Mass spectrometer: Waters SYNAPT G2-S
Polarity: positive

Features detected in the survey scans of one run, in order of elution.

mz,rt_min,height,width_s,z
407.1092,4.34,5.0e4,17,1
144.0810,4.34,4.5e4,17,1
118.0656,4.34,4.0e4,17,-
249.0606,4.34,2.9e4,17,-
412.0569,4.34,2.6e4,21,-
170.0614,4.34,2.5e4,25,-
293.0618,4.34,2.3e4,14,-
227.0790,4.34,2.2e4,17,1
250.0734,4.34,1.6e4,21,1
612.2955,4.42,1.8e4,12,-
664.1684,4.48,4.3e5,12,1
686.1505,4.48,1.6e5,17,1
708.1310,4.48,4.5e4,12,-
437.1503,4.48,2.8e4,12,-
261.1301,4.48,2.7e4,17,-
283.6000,4.48,2.4e4,12,2
566.1928,4.48,2.1e4,25,-
730.1141,4.48,1.8e4,12,-
417.2438,4.63,3.3e4,26,-
497.1133,4.69,3.6e4,21,2
427.1377,4.69,2.8e4,12,-
475.1239,4.69,2.6e4,76,1
508.1041,4.69,2.5e4,17,2
615.3466,4.69,1.8e4,17,2
592.8070,4.69,1.7e4,17,2
519.1128,4.83,3.3e4,68,1
675.7736,4.83,2.4e4,17,2
664.7822,4.83,2.1e4,17,2
246.1806,4.97,5.9e4,30,1
207.1126,4.97,2.6e4,17,-
229.1546,4.97,2.5e4,30,1
268.1627,4.97,2.4e4,30,1
311.1597,4.97,1.8e4,12,-
404.1600,4.97,1.7e4,17,-
588.1881,4.97,1.6e4,17,-
136.0622,5.26,9.7e4,22,-
298.0963,5.26,8.6e4,22,1
320.0779,5.26,2.6e4,22,-
417.2441,5.26,1.9e4,17,-
305.1576,5.32,4.0e4,17,-
